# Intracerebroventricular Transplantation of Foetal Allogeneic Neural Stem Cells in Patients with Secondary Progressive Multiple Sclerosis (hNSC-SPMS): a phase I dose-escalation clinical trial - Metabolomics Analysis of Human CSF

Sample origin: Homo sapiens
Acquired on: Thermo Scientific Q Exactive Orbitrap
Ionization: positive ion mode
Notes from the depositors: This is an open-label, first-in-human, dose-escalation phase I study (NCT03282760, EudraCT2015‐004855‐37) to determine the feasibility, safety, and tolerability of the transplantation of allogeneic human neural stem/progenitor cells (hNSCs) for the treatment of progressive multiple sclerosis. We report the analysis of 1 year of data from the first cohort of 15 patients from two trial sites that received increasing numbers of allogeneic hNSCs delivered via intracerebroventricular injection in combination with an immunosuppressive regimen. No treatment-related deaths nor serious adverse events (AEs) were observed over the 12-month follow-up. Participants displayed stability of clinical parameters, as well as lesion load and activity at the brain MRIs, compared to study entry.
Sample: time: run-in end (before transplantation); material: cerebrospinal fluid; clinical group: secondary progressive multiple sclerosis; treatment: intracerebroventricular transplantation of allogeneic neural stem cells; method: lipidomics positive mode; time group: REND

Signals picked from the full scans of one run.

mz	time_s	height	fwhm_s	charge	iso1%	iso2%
359.0563	45	3.0e5	6	1	24	-
282.0499	45	2.8e5	6	-	-	-
317.0894	45	2.8e5	6	-	-	-
283.0304	45	2.5e5	8	-	-	-
333.1186	45	2.4e5	6	-	-	-
289.0588	45	2.4e5	6	-	-	-
284.1208	45	2.2e5	8	-	-	-
266.0692	45	2.1e5	6	-	-	-
271.0481	45	2.0e5	6	-	-	-
228.0211	45	1.9e5	8	-	-	-
329.1263	45	1.8e5	8	-	-	-
285.1174	45	1.8e5	8	-	-	-
331.1056	45	1.6e5	8	-	-	-
334.1157	45	1.6e5	8	-	-	-
249.0573	45	1.5e5	6	-	-	-
338.1084	45	1.5e5	8	-	-	-
397.0831	45	1.4e5	6	-	-	-
229.0188	45	1.4e5	6	-	-	-
265.0891	45	1.3e5	6	-	-	-
250.0555	45	1.3e5	6	-	-	-
137.7193	45	1.1e5	6	-	-	-
266.0868	45	1.1e5	6	-	-	-
251.0366	45	1.1e5	6	-	-	-
230.0005	45	1.0e5	8	-	-	-
359.1188	45	9.5e4	6	-	-	-
230.9807	45	8.9e4	8	-	-	-
287.0968	45	8.6e4	6	-	-	-
209.0114	45	8.5e4	6	-	-	-
375.0304	45	8.2e4	6	-	-	-
302.0572	45	7.8e4	6	-	-	-
286.0995	45	7.5e4	8	-	-	-
230.9981	45	7.4e4	9	-	-	-
288.0785	45	7.4e4	4	-	-	-
253.0160	45	7.3e4	8	-	-	-
210.9906	45	6.8e4	6	-	-	-
253.9965	45	6.2e4	6	-	-	-
357.1392	45	5.3e4	5	-	-	-
270.0680	45	5.1e4	6	-	-	-
413.0604	45	5.1e4	5	-	-	-
208.0315	45	5.0e4	8	-	-	-
419.0650	45	4.9e4	5	-	-	-
254.0140	45	4.9e4	9	-	-	-
192.9795	45	4.8e4	6	-	-	-
179.8771	45	4.0e4	5	-	-	-
191.0001	45	3.5e4	5	-	-	-
252.0348	47	8.7e4	6	-	-	-
513.0065	47	3.9e4	31	-	-	-
197.1285	47	2.6e4	27	-	-	-
338.3414	47	2.5e4	27	-	-	-
292.2270	47	2.3e4	18	-	-	-
642.2099	47	2.3e4	27	-	-	-
192.0505	47	2.1e4	9	-	-	-
446.2533	48	2.1e5	6	-	-	-
397.2009	48	2.0e5	6	1	23	-
295.1175	48	1.3e5	6	-	-	-
846.4408	48	1.3e5	4	-	-	-
519.1966	48	1.2e5	6	-	-	-
135.0803	48	1.1e5	8	-	-	-
488.3002	48	1.0e5	8	-	-	-
516.3323	48	7.9e4	8	-	-	-
529.2911	48	7.4e4	9	-	-	-
490.2798	48	7.2e4	6	-	-	-
504.2960	48	5.6e4	6	-	-	-
288.2530	48	5.0e4	5	-	-	-
144.0325	48	3.0e4	35	-	-	-
222.0551	49	5.4e4	65	-	-	-
255.1928	49	4.0e4	6	-	-	-
362.9568	49	3.9e4	37	-	-	-
202.0560	49	3.5e4	39	-	-	-
515.2752	49	2.9e4	5	-	-	-
762.1785	49	2.9e4	40	-	-	-
220.9710	49	2.3e4	35	-	-	-
167.0485	50	1.1e5	63	-	-	-
471.0184	50	3.8e4	38	-	-	-
183.0979	50	2.7e4	38	-	-	-
203.0932	50	2.7e4	31	-	-	-
183.0615	52	1.0e5	69	-	-	-
431.0039	52	4.8e4	31	1	34	-
486.9957	52	3.8e4	39	-	-	-
494.1728	52	3.3e4	39	-	-	-
172.1695	52	2.8e4	8	-	-	-
582.2069	52	2.2e4	17	-	-	-
507.0950	52	1.9e4	9	-	-	-
384.9767	52	1.8e4	9	-	-	-
389.0153	53	5.9e4	36	1	38	-
204.0901	53	3.6e4	36	-	-	-
265.1683	53	1.9e4	20	-	-	-
142.0349	54	1.6e5	81	-	-	-
227.1059	54	7.1e4	82	-	-	-
404.9931	54	5.3e4	32	-	-	-
743.2397	54	2.0e4	26	-	-	-
353.0696	56	5.9e4	10	-	-	-
262.1497	56	2.3e4	26	-	-	-
300.0239	56	2.0e4	17	-	-	-
200.2010	57	4.8e4	5	-	-	-
202.1287	57	3.9e4	65	-	-	-
348.0390	57	2.6e4	22	-	-	-
397.1414	57	2.4e4	14	-	-	-
420.9701	57	1.8e4	16	-	-	-
505.1985	57	1.6e4	9	-	-	-
185.0592	57	1.6e4	18	-	-	-
241.0858	58	1.6e5	93	-	-	-
486.0949	58	8.1e4	7	-	-	-
318.2404	58	7.0e4	14	-	-	-
354.3114	58	2.9e4	8	-	-	-
350.0019	58	2.3e4	18	-	-	-
489.2247	58	2.0e4	18	-	-	-
457.1986	58	1.6e4	7	-	-	-
301.1410	60	1.4e5	8	-	-	-
228.2686	60	7.6e4	8	-	-	-
244.1030	60	7.3e4	91	-	-	-
199.0390	60	4.4e4	60	-	-	-
209.0810	60	3.5e4	16	-	-	-
381.1670	60	1.8e4	13	-	-	-
467.1247	60	1.7e4	13	-	-	-
297.2618	60	1.7e4	5	-	-	-
144.1020	60	1.6e4	14	-	-	-
204.1596	60	1.6e4	8	-	-	-
218.0700	61	5.6e4	65	-	-	-
160.0455	61	3.8e4	61	-	-	-
146.1175	61	2.8e4	39	-	-	-
323.0399	61	1.4e4	8	-	-	-
242.1236	61	1.4e4	10	-	-	-
243.1190	62	2.7e4	32	-	-	-
307.0627	62	2.2e4	22	-	-	-
226.1801	62	1.9e4	14	-	-	-
413.0730	64	2.1e5	13	1	26	16
429.0472	64	6.6e4	13	-	-	-
179.0764	64	4.3e4	38	-	-	-
375.0770	64	2.3e4	10	-	-	-
487.2804	64	1.9e4	9	-	-	-
218.0330	64	1.8e4	18	-	-	-
130.1591	64	1.8e4	20	-	-	-
364.0166	64	1.7e4	12	-	-	-
172.0968	64	1.7e4	16	-	-	-
194.1179	64	1.6e4	12	-	-	-
408.1174	64	1.6e4	10	-	-	-
297.2038	65	9.5e4	5	-	-	-
465.1102	65	5.1e4	8	-	-	-
257.2112	65	3.5e4	5	-	-	-
218.1067	65	2.8e4	39	-	-	-
521.1837	65	2.4e4	36	-	-	-
327.0948	65	2.4e4	25	-	-	-
186.1489	65	2.1e4	17	-	-	-
155.1178	65	2.1e4	35	-	-	-
204.1166	65	1.8e4	20	-	-	-
505.0865	65	1.7e4	8	-	-	-
424.2174	65	1.6e4	13	-	-	-
487.0920	66	1.6e5	8	1	38	24
224.0678	66	9.5e4	7	-	-	-
503.0658	66	8.3e4	8	-	-	-
596.2022	66	6.2e4	61	-	-	-
331.1880	66	5.4e4	8	-	-	-
385.1195	66	5.2e4	6	-	-	-
335.1253	66	4.3e4	44	-	-	-
448.0996	66	4.0e4	8	-	-	-
449.0968	66	2.6e4	5	-	-	-
148.1332	66	2.2e4	30	-	-	-
242.0892	66	2.0e4	19	-	-	-
158.0125	67	1.1e5	61	-	-	-
327.2528	67	6.7e4	27	-	-	-
349.0006	67	5.4e4	32	-	-	-
348.2894	67	3.8e4	5	-	-	-
241.2161	67	3.3e4	38	-	-	-
139.9879	67	2.2e4	32	-	-	-
416.0368	67	2.2e4	10	-	-	-
467.2619	67	2.0e4	10	-	-	-
162.0666	67	1.8e4	18	-	-	-
228.1595	69	4.0e4	41	-	-	-
210.1202	69	2.6e4	19	-	-	-
230.2478	69	2.3e4	18	-	-	-
361.1020	69	2.3e4	18	-	-	-
169.1335	69	2.3e4	36	-	-	-
305.1094	69	1.9e4	10	-	-	-
359.0559	70	1.1e5	13	-	-	-
137.7191	70	6.4e4	5	-	-	-
221.1174	70	4.7e4	10	-	-	-
329.1263	71	2.9e5	10	1	11	-
397.0831	71	2.8e5	9	1	35	21
334.1158	71	1.8e5	8	-	-	-
413.0615	71	1.4e5	7	-	-	-
271.0655	71	1.2e5	8	-	-	-
268.0886	71	9.7e4	11	-	-	-
208.0397	71	8.2e4	9	-	-	-
419.0649	71	7.9e4	8	-	-	-
359.0453	71	6.1e4	6	-	-	-
291.1948	71	5.7e4	10	-	-	-
597.2004	71	5.4e4	41	-	-	-
166.0544	71	4.9e4	58	-	-	-
128.1071	71	4.8e4	68	-	-	-
171.1128	71	4.1e4	53	-	-	-
252.0348	72	3.1e5	6	-	-	-
331.1055	72	3.0e5	9	-	-	-
179.8772	72	2.9e5	6	-	-	-
375.0940	72	2.9e5	6	-	-	-
230.9806	72	2.9e5	6	-	-	-
415.0866	72	2.8e5	6	-	-	-
212.0808	72	2.8e5	6	-	-	-
284.0290	72	2.8e5	6	-	-	-
152.0236	72	2.7e5	4	-	-	-
